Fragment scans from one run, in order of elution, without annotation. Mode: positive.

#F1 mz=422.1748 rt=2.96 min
[90.9804, 5] [180.1044, 49] [181.1073, 12] [198.8977, 6] [210.0597, 5] [237.0863, 6] [262.3021, 6] [301.1534, 100] [302.1585, 15] [303.0261, 6] [303.1641, 5] [314.8827, 6] [331.0294, 5] [331.2162, 8] [383.0608, 6] [418.2076, 6] [419.7322, 5] [420.1671, 5].

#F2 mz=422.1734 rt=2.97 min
[94.0772, 3] [121.0912, 4] [180.1050, 58] [221.2483, 5] [269.0789, 3] [283.1514, 4] [295.1929, 4] [299.1418, 6] [301.1541, 100] [302.1580, 17] [303.1733, 4] [310.9347, 4] [331.2296, 6] [343.1230, 3] [392.0076, 5] [401.0111, 3] [409.4115, 3] [420.0821, 5].

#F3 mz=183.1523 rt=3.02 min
[84.9627, 6] [98.9713, 7] [113.9682, 11] [141.9638, 15] [156.1401, 100] [157.1439, 8] [159.9725, 13] [167.0817, 7] [173.0347, 10] [176.9838, 8] [177.9664, 7] [183.1495, 25].

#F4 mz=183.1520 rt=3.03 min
[75.0309, 5] [84.9640, 9] [97.9664, 10] [97.9747, 10] [101.9507, 5] [105.0248, 7] [131.9776, 11] [132.9666, 5] [141.0037, 5] [141.9660, 8] [156.1195, 5] [156.1428, 100] [159.9738, 15] [161.0115, 6] [168.9790, 7] [174.9963, 5] [176.9807, 5] [183.1527, 54].

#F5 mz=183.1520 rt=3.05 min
[77.0129, 6] [85.0679, 10] [85.1057, 8] [113.9707, 9] [115.0645, 7] [122.9711, 8] [128.0445, 7] [136.9628, 8] [141.9246, 8] [141.9605, 17] [156.0903, 7] [156.1423, 100] [157.1403, 8] [159.9712, 33] [161.1092, 10] [162.0096, 14] [180.0289, 10] [183.1538, 74].

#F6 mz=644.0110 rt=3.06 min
[229.1566, 13] [230.9494, 12] [249.1502, 10] [261.0168, 12] [331.9661, 10] [366.1210, 11] [404.8993, 10] [420.1219, 10] [425.8335, 10] [471.7030, 12] [502.0822, 12] [549.8741, 18] [551.7951, 10] [567.4084, 13] [586.0867, 11] [589.1853, 12] [642.0045, 10] [644.0093, 100].

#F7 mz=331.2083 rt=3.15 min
[136.9991, 8] [149.0594, 7] [158.9298, 9] [161.0620, 8] [164.0930, 8] [164.1604, 13] [187.1505, 7] [204.0928, 8] [233.1368, 12] [252.9098, 10] [253.2055, 11] [256.9289, 10] [278.0902, 8] [281.0788, 9] [309.6682, 14] [315.9209, 9] [326.0355, 7] [331.2127, 100].

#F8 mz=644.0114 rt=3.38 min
[84.0868, 8] [131.0855, 7] [155.0078, 8] [214.1502, 8] [257.1907, 11] [305.9858, 8] [310.9524, 8] [393.6617, 8] [439.0064, 9] [477.0448, 9] [494.2293, 8] [511.9099, 9] [531.1911, 8] [543.7383, 7] [563.1786, 7] [641.0027, 9] [641.5089, 9] [644.0129, 100].

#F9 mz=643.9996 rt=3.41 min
[291.1421, 62] [328.0525, 51] [401.1452, 52] [410.9809, 49] [419.8721, 65] [472.0070, 46] [485.2392, 46] [504.1380, 54] [515.1436, 52] [541.9274, 57] [549.2378, 48] [559.7145, 56] [562.5887, 49] [569.0315, 57] [613.9907, 54] [640.9979, 100] [641.8027, 48] [641.8956, 59].

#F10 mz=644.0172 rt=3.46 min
[173.0976, 8] [184.9569, 6] [239.0938, 7] [346.1634, 6] [361.1955, 8] [387.3446, 7] [418.3382, 8] [467.0994, 7] [514.1675, 7] [534.6336, 10] [539.2905, 8] [590.0317, 9] [604.0398, 9] [621.2672, 7] [640.9891, 16] [641.9888, 7] [642.4106, 7] [644.0089, 100].

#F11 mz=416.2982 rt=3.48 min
[86.1001, 10] [88.0439, 8] [97.1059, 8] [121.1070, 9] [165.0784, 9] [192.1097, 9] [230.1038, 9] [237.1886, 11] [258.1205, 8] [321.1498, 11] [321.2137, 9] [329.1847, 11] [344.8536, 8] [354.0297, 9] [367.9800, 11] [407.1943, 8] [413.1013, 8] [416.3012, 100].

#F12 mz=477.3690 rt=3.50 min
[93.9659, 10] [100.0920, 10] [143.1177, 10] [239.0489, 12] [239.9969, 9] [255.1464, 10] [278.1582, 11] [311.0552, 13] [315.1217, 14] [318.9394, 9] [337.2531, 12] [340.9659, 13] [402.0368, 12] [402.7285, 10] [411.9091, 12] [437.0087, 9] [475.2455, 14] [477.3665, 100].

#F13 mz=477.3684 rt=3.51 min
[133.0903, 7] [166.0883, 14] [194.1487, 11] [235.1439, 8] [263.2320, 7] [308.0611, 8] [359.0500, 8] [401.4481, 8] [406.3126, 12] [408.4886, 7] [414.2926, 7] [419.0003, 12] [436.4542, 8] [459.1074, 7] [459.3524, 11] [460.3413, 13] [475.1708, 7] [477.3662, 100].

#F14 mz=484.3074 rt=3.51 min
[124.0714, 11] [183.1212, 9] [188.8955, 10] [199.1535, 10] [207.1193, 10] [219.1333, 10] [323.1956, 11] [414.3116, 10] [426.4193, 9] [427.2257, 10] [436.0410, 9] [442.5288, 12] [453.8159, 13] [461.1367, 9] [463.1490, 10] [464.0542, 13] [482.2822, 12] [484.3016, 100].

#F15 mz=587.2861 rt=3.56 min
[136.0793, 3] [164.0734, 8] [210.1174, 6] [211.1298, 2] [212.1263, 3] [225.1397, 2] [279.1441, 3] [283.1458, 3] [343.1228, 8] [343.1646, 100] [344.1685, 16] [345.1758, 6] [392.1973, 2] [459.2962, 3] [464.2163, 6] [465.2228, 10] [466.2222, 3] [587.2835, 90].

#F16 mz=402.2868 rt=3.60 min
[111.1178, 7] [115.9662, 10] [121.1081, 9] [123.1199, 11] [163.1512, 10] [181.1787, 10] [194.9134, 10] [208.0832, 7] [211.1046, 8] [224.0904, 12] [252.2570, 9] [287.9460, 11] [315.9671, 7] [337.1105, 9] [367.9976, 9] [378.0080, 11] [379.1285, 8] [402.2835, 100].

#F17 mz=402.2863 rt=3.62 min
[113.8955, 7] [121.1025, 10] [144.1072, 10] [166.1687, 6] [177.9801, 6] [180.1185, 9] [213.0785, 8] [223.1801, 7] [224.9415, 6] [246.0378, 7] [251.9297, 6] [268.9344, 7] [295.9773, 8] [316.9433, 6] [334.9255, 8] [338.6610, 6] [400.2577, 8] [402.2861, 100].

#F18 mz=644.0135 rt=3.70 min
[119.0910, 6] [152.0092, 7] [233.0559, 7] [283.1884, 6] [335.3994, 6] [337.2102, 5] [356.9517, 6] [416.0987, 6] [430.3527, 5] [456.9247, 6] [523.7800, 7] [525.3392, 6] [537.4164, 6] [558.9522, 6] [572.0943, 6] [602.0259, 6] [641.0059, 14] [644.0103, 100].

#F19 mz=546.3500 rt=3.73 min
[110.0753, 8] [156.0786, 9] [191.0393, 7] [209.1383, 7] [213.1617, 6] [229.1183, 6] [299.1503, 6] [337.2490, 6] [423.8655, 8] [426.6519, 6] [492.3282, 13] [502.4265, 6] [510.3338, 16] [528.3362, 6] [529.3432, 7] [543.2874, 6] [543.3333, 6] [546.3503, 100].

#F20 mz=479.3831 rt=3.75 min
[150.9975, 8] [175.1532, 9] [197.1376, 10] [209.1467, 10] [256.1431, 8] [327.1293, 8] [359.1588, 17] [384.2651, 8] [386.0891, 13] [396.3253, 13] [400.3326, 10] [401.1328, 10] [425.3466, 24] [430.2868, 10] [447.4779, 10] [461.2343, 8] [476.8999, 10] [479.3783, 100].

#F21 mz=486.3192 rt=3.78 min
[96.0682, 8] [159.0142, 11] [255.2043, 6] [272.2104, 6] [290.9857, 6] [294.1400, 7] [320.9848, 6] [331.2074, 8] [341.0750, 6] [408.1494, 8] [420.1902, 7] [432.3171, 8] [454.1451, 8] [471.2401, 8] [484.2080, 6] [484.3031, 14] [484.5320, 6] [486.3202, 100].

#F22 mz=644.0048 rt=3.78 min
[86.0994, 8] [140.0795, 9] [172.7865, 9] [184.1305, 9] [187.1499, 8] [274.0620, 13] [287.2058, 9] [307.3660, 9] [397.3076, 14] [455.2303, 9] [509.9933, 9] [521.1520, 8] [521.3530, 9] [542.8446, 9] [562.7217, 9] [597.4067, 9] [642.3624, 9] [644.0120, 100].

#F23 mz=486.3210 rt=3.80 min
[134.0702, 12] [182.1182, 10] [199.9163, 9] [215.0930, 9] [285.1969, 11] [344.3797, 10] [371.0530, 10] [375.8539, 9] [397.3324, 10] [407.2357, 10] [413.2993, 9] [416.7096, 9] [433.1343, 9] [456.5293, 14] [465.1752, 12] [466.1535, 13] [468.2965, 10] [486.3203, 100].

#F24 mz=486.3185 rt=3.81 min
[105.0419, 64] [152.0642, 64] [187.1509, 66] [195.1199, 92] [219.9172, 72] [233.0867, 66] [259.1636, 81] [323.0659, 66] [325.0700, 62] [332.1783, 72] [344.0380, 66] [356.1874, 64] [367.2539, 87] [370.9319, 81] [379.7163, 98] [458.2367, 60] [460.7646, 60] [484.2336, 100].

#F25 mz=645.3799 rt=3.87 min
[89.0666, 65] [93.0781, 71] [165.0975, 100] [226.9777, 86] [228.1428, 65] [242.1437, 57] [254.1953, 61] [327.0544, 69] [351.3155, 67] [415.3176, 69] [453.7858, 57] [479.1136, 65] [484.2480, 59] [506.5768, 57] [607.4184, 75] [634.7881, 61] [642.3666, 61] [643.3455, 98].

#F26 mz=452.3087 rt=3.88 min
[119.0782, 10] [127.1163, 14] [156.0770, 9] [157.1051, 12] [159.1194, 9] [197.1278, 9] [267.9991, 12] [283.0704, 9] [292.0166, 12] [292.0964, 10] [312.9105, 11] [355.2716, 13] [400.8758, 10] [406.2949, 9] [407.3214, 10] [409.1528, 13] [429.4842, 16] [452.3110, 100].

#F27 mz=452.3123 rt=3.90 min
[124.0894, 7] [130.0569, 6] [156.0845, 12] [203.0240, 7] [250.9337, 9] [278.7000, 9] [320.3012, 7] [346.9943, 10] [353.2629, 9] [373.0038, 7] [380.2062, 10] [395.2533, 8] [401.3061, 12] [406.3059, 8] [407.3057, 8] [418.8948, 7] [423.0968, 7] [452.3125, 100].

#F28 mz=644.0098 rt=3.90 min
[297.0773, 7] [333.0568, 7] [339.2255, 7] [348.0942, 6] [393.0726, 6] [397.3105, 11] [415.3327, 6] [473.1050, 8] [477.5804, 7] [522.3228, 6] [533.1906, 6] [540.6251, 8] [543.1823, 7] [552.7474, 13] [591.3475, 6] [602.0287, 6] [604.9475, 8] [644.0093, 100].

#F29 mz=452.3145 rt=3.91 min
[254.2025, 6] [276.1838, 7] [311.9672, 6] [323.3741, 8] [336.8708, 6] [341.2422, 8] [345.1786, 6] [353.2491, 9] [359.2474, 6] [388.1024, 6] [406.1575, 7] [406.2758, 8] [407.3101, 11] [413.1275, 7] [421.0076, 7] [423.9867, 6] [450.2848, 6] [452.3130, 100].

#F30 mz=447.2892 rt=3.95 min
[129.0663, 7] [168.0943, 6] [170.0761, 6] [182.0741, 7] [187.0805, 7] [201.0124, 8] [215.0141, 8] [238.0379, 6] [307.1695, 6] [311.1151, 7] [343.9372, 7] [353.2395, 7] [359.2430, 8] [389.1959, 8] [402.0684, 7] [423.1418, 7] [445.1924, 6] [447.2908, 100].

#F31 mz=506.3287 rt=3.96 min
[86.0989, 7] [121.0705, 10] [159.1156, 11] [172.1246, 8] [255.1609, 12] [299.7527, 8] [304.9970, 7] [378.9382, 8] [386.1931, 7] [386.2399, 8] [388.8959, 8] [407.6828, 7] [413.2545, 10] [428.1178, 8] [440.8954, 8] [483.5161, 8] [504.0135, 8] [506.3245, 100].

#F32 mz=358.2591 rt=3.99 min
[85.0343, 8] [95.0907, 5] [107.0876, 6] [132.8254, 4] [137.1352, 8] [147.1135, 5] [155.1465, 5] [156.1488, 6] [161.1380, 7] [170.1033, 6] [251.1568, 5] [258.8925, 5] [299.1931, 8] [327.6642, 5] [345.0338, 4] [347.1033, 9] [356.2646, 5] [358.2563, 100].

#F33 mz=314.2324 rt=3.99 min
[85.0345, 93] [86.1037, 9] [130.0591, 9] [131.0881, 10] [143.0882, 9] [149.0675, 31] [150.0544, 11] [150.0935, 9] [169.1257, 13] [224.0745, 9] [253.1419, 13] [256.9546, 11] [268.1642, 10] [284.7273, 11] [296.1950, 9] [308.9511, 9] [312.2203, 36] [314.2307, 100].

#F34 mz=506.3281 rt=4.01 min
[129.1071, 7] [159.0901, 9] [169.1040, 10] [183.1210, 8] [223.1501, 9] [250.0414, 7] [288.1280, 7] [298.7727, 7] [304.8908, 10] [319.1909, 12] [355.2559, 19] [362.0947, 7] [372.2376, 7] [382.9963, 9] [413.2723, 8] [428.3785, 8] [453.6882, 8] [506.3255, 100].

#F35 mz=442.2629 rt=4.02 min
[81.0765, 9] [86.0375, 7] [102.0576, 7] [106.9120, 7] [115.0482, 7] [141.0714, 7] [175.1168, 9] [259.9723, 9] [284.1362, 9] [302.9501, 11] [312.2518, 7] [313.0030, 8] [324.2386, 7] [353.1779, 8] [377.0925, 9] [390.2939, 7] [411.9825, 9] [442.2606, 100].

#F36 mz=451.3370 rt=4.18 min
[95.0660, 7] [105.0403, 6] [107.0911, 6] [110.0734, 6] [112.0924, 16] [113.0736, 6] [131.0907, 6] [136.0949, 11] [139.1127, 7] [154.0999, 46] [156.0807, 12] [355.2544, 6] [391.2946, 45] [392.3006, 17] [406.3165, 7] [408.3262, 8] [432.3235, 7] [451.3361, 100].

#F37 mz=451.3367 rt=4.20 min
[95.0649, 6] [96.0670, 3] [99.9905, 3] [110.0757, 3] [112.0884, 3] [113.0767, 5] [121.1035, 5] [136.0890, 14] [139.1140, 4] [154.1007, 49] [155.1012, 4] [279.1725, 3] [391.2968, 23] [392.2948, 5] [406.3037, 3] [408.3177, 7] [409.3333, 3] [451.3362, 100].

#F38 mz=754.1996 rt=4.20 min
[80.0590, 14] [87.0484, 11] [89.0645, 47] [107.0705, 11] [124.0833, 14] [131.0739, 12] [133.0876, 100] [146.1001, 15] [177.1155, 62] [199.1323, 22] [221.1407, 36] [265.1635, 21] [287.1841, 14] [302.9067, 10] [337.0898, 11] [521.8372, 14] [525.6439, 14] [590.7136, 11].

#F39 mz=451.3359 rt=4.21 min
[95.0652, 16] [96.0664, 5] [114.0790, 4] [121.1064, 8] [133.1051, 4] [136.0895, 20] [139.1136, 6] [154.1012, 87] [156.0834, 4] [207.0574, 5] [391.2948, 23] [392.2886, 6] [406.3103, 7] [408.3307, 8] [422.4456, 4] [425.7258, 5] [432.3207, 9] [451.3367, 100].

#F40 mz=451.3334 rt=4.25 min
[95.0657, 8] [95.0896, 4] [121.1065, 6] [136.0887, 7] [139.1166, 8] [154.1006, 61] [155.1040, 8] [157.1019, 3] [325.2724, 4] [372.2974, 3] [373.2801, 5] [391.2946, 21] [392.3040, 3] [407.3058, 5] [408.3372, 4] [432.3205, 10] [449.3446, 3] [451.3368, 100].

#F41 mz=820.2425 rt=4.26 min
[87.0486, 21] [89.0645, 52] [102.0713, 11] [133.0892, 100] [146.0966, 14] [155.1049, 18] [175.0991, 12] [177.1136, 29] [190.1277, 16] [221.1432, 36] [234.1586, 15] [243.1512, 23] [265.1689, 13] [309.1941, 11] [375.2259, 12] [551.3429, 13] [709.9748, 11] [818.7130, 10].

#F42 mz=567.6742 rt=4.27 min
[80.0599, 20] [87.0484, 10] [89.0646, 82] [102.0719, 35] [124.0842, 44] [133.0895, 100] [144.0797, 15] [146.0978, 28] [155.1019, 22] [166.0931, 24] [168.1105, 14] [177.1149, 64] [188.1053, 13] [190.1250, 8] [199.1268, 16] [210.1187, 9] [221.1385, 17] [232.1347, 9].

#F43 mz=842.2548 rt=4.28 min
[87.0484, 16] [89.0636, 39] [102.0693, 24] [107.0745, 19] [117.0940, 18] [124.0854, 17] [131.0716, 22] [133.0896, 100] [146.1017, 22] [155.1032, 34] [168.1115, 20] [175.0957, 19] [177.1165, 71] [221.1345, 25] [243.1523, 51] [265.1609, 28] [287.6835, 19] [397.2446, 19].

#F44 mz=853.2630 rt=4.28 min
[87.0476, 21] [89.0644, 82] [102.0721, 23] [124.0881, 20] [133.0899, 100] [144.0775, 13] [146.0976, 26] [168.1120, 24] [177.1182, 43] [212.1321, 16] [219.1162, 15] [221.1399, 56] [243.1515, 17] [256.1627, 14] [284.1154, 18] [410.2624, 14] [493.7055, 14] [749.4565, 19].

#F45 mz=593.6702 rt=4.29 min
[80.0596, 19] [89.0645, 100] [102.0721, 35] [117.0952, 16] [124.0859, 24] [133.0898, 87] [144.0814, 25] [146.0966, 41] [155.1018, 17] [166.0927, 52] [177.1150, 79] [188.1071, 40] [190.1215, 18] [221.1424, 24] [232.1326, 20] [251.0803, 19] [591.0035, 18] [591.1611, 28].

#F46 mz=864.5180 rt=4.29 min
[87.0490, 39] [89.0641, 100] [102.0751, 31] [117.1027, 18] [124.0862, 26] [133.0880, 57] [168.1092, 24] [177.0928, 16] [177.1141, 72] [199.1209, 23] [212.1368, 20] [221.1369, 25] [234.1467, 24] [243.1530, 26] [251.0840, 15] [485.2974, 18] [695.6900, 16] [862.7336, 17].

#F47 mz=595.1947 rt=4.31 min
[80.0597, 32] [87.0488, 28] [89.0645, 85] [102.0714, 34] [117.0960, 8] [124.0838, 29] [133.0891, 100] [146.0969, 25] [155.1019, 20] [166.0929, 12] [168.1097, 13] [177.1141, 66] [188.1050, 11] [199.1273, 20] [210.1177, 10] [221.1407, 26] [243.1537, 9] [265.1638, 9].

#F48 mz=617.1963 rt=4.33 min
[80.0593, 28] [87.0497, 13] [89.0645, 76] [102.0713, 32] [124.0840, 41] [133.0891, 100] [144.0820, 10] [146.0964, 27] [155.1023, 21] [168.1094, 20] [177.1147, 54] [188.1039, 10] [199.1273, 15] [210.1181, 13] [221.1392, 26] [232.1309, 9] [393.9700, 8] [540.0003, 15].

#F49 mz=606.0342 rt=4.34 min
[80.0597, 19] [87.0502, 13] [89.0641, 89] [102.0704, 37] [113.0633, 9] [117.0929, 7] [124.0839, 38] [131.0724, 14] [133.0886, 100] [134.0902, 15] [146.0953, 31] [155.1010, 26] [168.1086, 13] [175.0927, 9] [177.1143, 48] [188.1043, 7] [221.1385, 15] [232.1289, 9].

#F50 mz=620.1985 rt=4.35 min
[80.0590, 27] [89.0641, 83] [102.0722, 47] [124.0841, 57] [133.0886, 100] [146.0965, 47] [155.1002, 27] [168.1088, 31] [177.1141, 57] [221.1401, 25] [245.9357, 19] [287.9483, 20] [413.9736, 18] [455.9822, 18] [475.9914, 20] [477.9851, 27] [540.0001, 44] [558.0109, 22].

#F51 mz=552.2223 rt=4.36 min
[80.0587, 31] [89.0634, 75] [102.0705, 45] [124.0834, 65] [133.0880, 100] [146.0959, 34] [155.1001, 25] [166.0910, 20] [168.1075, 25] [177.1142, 49] [221.1379, 16] [395.2179, 18] [413.2311, 45] [431.2401, 18] [493.1833, 22] [511.1985, 19] [529.2080, 63] [530.2097, 24].

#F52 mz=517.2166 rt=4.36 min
[89.0638, 17] [124.0517, 19] [124.0835, 22] [133.0888, 14] [142.9404, 100] [143.0681, 14] [146.0973, 14] [160.9494, 15] [175.0875, 16] [177.1094, 23] [201.1119, 10] [216.0683, 11] [339.1731, 10] [444.7058, 12] [447.8965, 12] [514.4026, 15] [515.1432, 17] [517.2103, 56].

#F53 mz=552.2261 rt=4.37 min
[80.0591, 25] [89.0645, 59] [102.0722, 37] [124.0828, 32] [133.0890, 72] [146.0966, 22] [177.1162, 53] [199.1291, 21] [221.1380, 20] [395.2234, 23] [413.2343, 71] [414.2379, 14] [431.2441, 27] [493.1978, 25] [511.1994, 45] [529.2100, 100] [530.2163, 31] [531.2147, 16].

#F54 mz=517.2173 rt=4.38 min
[80.0595, 15] [89.0641, 59] [100.0314, 10] [102.0699, 18] [133.0870, 17] [137.0644, 13] [142.9422, 100] [144.0791, 25] [144.9363, 9] [146.0982, 17] [166.0857, 10] [168.1123, 11] [177.1109, 30] [196.1914, 9] [208.9325, 12] [211.1259, 10] [435.2555, 10] [517.2142, 52].

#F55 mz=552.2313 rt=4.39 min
[80.0584, 10] [89.0636, 19] [102.0728, 17] [124.0845, 13] [133.0887, 20] [395.2243, 19] [396.2315, 16] [413.2353, 42] [414.2387, 17] [431.2462, 20] [432.2504, 11] [493.1900, 26] [494.1982, 11] [511.2043, 36] [512.2017, 11] [529.2163, 100] [530.2183, 32] [531.2186, 18].

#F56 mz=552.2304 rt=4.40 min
[89.0643, 7] [102.0736, 4] [124.0855, 7] [133.0904, 9] [177.1149, 6] [395.2263, 10] [413.2383, 28] [414.2405, 7] [431.2481, 11] [449.2599, 4] [493.1922, 16] [511.2053, 22] [512.2061, 6] [529.2141, 100] [530.2194, 28] [531.2076, 8] [547.2206, 4] [552.2347, 5].

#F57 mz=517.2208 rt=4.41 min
[80.0617, 7] [89.0509, 8] [89.0641, 18] [133.0926, 24] [142.9423, 100] [146.0943, 9] [160.9511, 10] [162.1128, 11] [166.0924, 8] [175.9687, 7] [177.1138, 10] [199.1269, 12] [339.2674, 7] [379.9999, 7] [514.3870, 8] [515.2568, 8] [515.3131, 7] [517.2213, 56].

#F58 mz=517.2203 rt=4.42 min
[89.0658, 13] [102.0732, 8] [121.1064, 8] [124.0846, 23] [132.1122, 10] [133.0939, 9] [142.9415, 98] [155.1060, 10] [162.1120, 22] [175.0887, 10] [230.8845, 10] [321.2574, 16] [339.0568, 8] [357.2762, 14] [402.7597, 9] [437.2586, 9] [477.2410, 9] [517.2189, 100].

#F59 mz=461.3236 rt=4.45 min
[128.0496, 6] [157.9767, 4] [175.1622, 5] [181.1006, 5] [291.1245, 4] [309.2695, 6] [309.9002, 6] [349.8694, 4] [375.8775, 6] [388.7310, 5] [396.1635, 5] [422.3141, 8] [423.0798, 4] [426.8408, 6] [433.0278, 5] [451.1385, 6] [459.3264, 5] [461.3230, 100].

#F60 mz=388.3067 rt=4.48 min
[85.0329, 27] [95.0937, 11] [107.0917, 5] [129.0757, 6] [144.1108, 5] [149.1199, 5] [155.0874, 6] [171.1274, 6] [175.1464, 5] [195.1142, 8] [279.0375, 7] [353.2523, 12] [355.6528, 7] [360.7038, 5] [371.2527, 6] [386.3213, 8] [386.6677, 5] [388.3036, 100].

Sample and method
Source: Homo sapiens
Instrument: impact
Sample: method: C18 reverse phase, ESI positive, Maxis Impact HD; material: feces; clinical group: healthy; time: day 2; extract: ethanol-water (9:1)
Project: Malawi Legume Study
Accession: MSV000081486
